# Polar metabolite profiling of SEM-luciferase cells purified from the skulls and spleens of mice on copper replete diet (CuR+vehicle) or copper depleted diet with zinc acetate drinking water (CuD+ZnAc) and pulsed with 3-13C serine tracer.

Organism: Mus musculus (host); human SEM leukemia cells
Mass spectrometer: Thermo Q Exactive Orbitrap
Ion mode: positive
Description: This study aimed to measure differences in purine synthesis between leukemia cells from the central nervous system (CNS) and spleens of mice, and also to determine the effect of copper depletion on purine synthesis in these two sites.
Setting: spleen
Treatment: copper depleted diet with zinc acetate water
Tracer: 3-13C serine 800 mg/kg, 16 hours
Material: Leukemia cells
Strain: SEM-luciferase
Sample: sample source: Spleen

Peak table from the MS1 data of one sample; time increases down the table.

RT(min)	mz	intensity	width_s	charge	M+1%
2.15	371.307	3.8e5	22	-	-
2.15	233.074	3.6e5	17	-	-
2.15	227.161	3.3e5	28	-	-
2.15	237.180	2.9e5	23	-	-
2.15	310.211	2.9e5	9	-	-
2.15	342.248	2.9e5	16	-	-
2.15	340.195	2.8e5	22	-	-
2.15	297.123	2.7e5	67	-	-
2.15	228.155	2.7e5	40	-	-
2.15	274.249	2.6e5	45	-	-
2.15	115.075	2.3e5	9	-	-
2.15	357.220	2.3e5	13	-	-
2.15	240.155	2.2e5	6	-	-
2.15	169.085	2.0e5	14	-	-
2.17	516.268	6.0e5	18	-	-
2.17	192.137	5.8e5	17	-	-
2.17	316.235	5.8e5	15	-	-
2.17	216.156	4.6e5	14	-	-
2.17	258.162	4.3e5	24	-	-
2.17	238.197	4.0e5	16	-	-
2.17	296.232	4.0e5	21	-	-
2.17	240.227	3.2e5	20	-	-
2.17	472.246	3.2e5	20	-	-
2.17	521.302	3.2e5	20	-	-
2.17	167.106	3.1e5	32	-	-
2.17	242.207	3.0e5	67	-	-
2.17	181.158	2.7e5	23	-	-
2.17	272.178	2.4e5	14	-	-
2.17	220.130	2.2e5	10	-	-
2.17	318.214	2.1e5	9	-	-
2.17	270.162	2.1e5	13	-	-
2.19	242.170	5.3e5	29	-	-
2.19	224.025	5.3e5	12	-	-
2.19	327.187	4.1e5	12	-	-
2.19	219.054	3.5e5	21	-	-
2.19	155.106	3.5e5	48	-	-
2.19	180.101	3.4e5	44	-	-
2.19	243.201	3.3e5	16	-	-
2.19	310.099	3.3e5	62	-	-
2.19	328.219	3.3e5	16	-	-
2.19	163.147	3.1e5	26	-	-
2.19	274.193	2.7e5	41	-	-
2.19	223.151	2.6e5	13	-	-
2.19	294.106	2.6e5	79	-	-
2.19	244.148	2.5e5	12	-	-
2.19	184.169	2.3e5	35	-	-
2.19	314.221	2.2e5	7	-	-
2.19	352.216	1.9e5	9	-	-
2.19	246.164	1.9e5	10	-	-
2.19	324.276	1.8e5	12	-	-
2.21	302.184	5.9e5	17	-	-
2.21	302.221	3.2e5	37	-	-
2.21	153.090	2.4e5	39	-	-
2.21	158.117	2.3e5	45	-	-
2.21	284.176	2.3e5	15	-	-
2.21	360.258	2.2e5	8	-	-
2.21	137.095	2.1e5	13	-	-
2.23	194.117	2.5e5	74	-	-
2.25	115.086	5.6e5	8	-	-
2.25	150.102	5.6e5	5	-	-
2.25	176.139	5.2e5	28	-	-
2.25	207.122	4.6e5	13	-	-
2.25	166.097	4.5e5	13	-	-
2.25	202.108	4.3e5	9	-	-
2.25	125.082	3.0e5	15	-	-
2.25	700.494	2.0e5	30	-	-
2.27	289.211	4.4e5	18	-	-
2.27	211.043	3.5e5	16	-	-
2.27	245.948	2.9e5	9	-	-
2.27	747.538	2.2e5	10	-	-
2.27	200.127	2.0e5	14	-	-
2.29	489.060	3.1e5	12	-	-
2.29	568.958	3.0e5	17	-	-
2.29	247.160	2.7e5	25	-	-
2.29	541.083	2.7e5	17	-	-
2.29	332.229	2.5e5	23	-	-
2.29	318.177	2.2e5	16	-	-
2.29	298.992	2.2e5	7	-	-
2.29	287.223	2.1e5	20	-	-
2.29	184.072	2.0e5	14	-	-
2.29	146.165	2.0e5	17	-	-
2.31	461.332	2.1e5	44	-	-
2.31	234.072	2.0e5	31	-	-
2.31	470.940	2.0e5	15	-	-
2.31	754.538	1.9e5	18	-	-
2.31	209.137	1.8e5	9	-	-
2.32	330.323	2.4e5	20	-	-
2.32	117.102	2.3e5	81	-	-
2.32	312.177	2.0e5	14	-	-
2.32	179.063	1.9e5	31	-	-
2.32	103.131	1.7e5	13	-	-
2.34	174.148	4.8e5	17	-	-
2.34	443.015	2.2e5	21	-	-
2.34	163.122	1.6e5	8	-	-
2.36	723.480	2.6e5	47	-	-
2.38	156.080	4.2e5	17	-	-
2.38	274.266	3.3e5	24	-	-
2.38	483.034	3.0e5	22	-	-
2.38	812.638	2.1e5	25	-	-
2.38	251.170	1.9e5	15	-	-
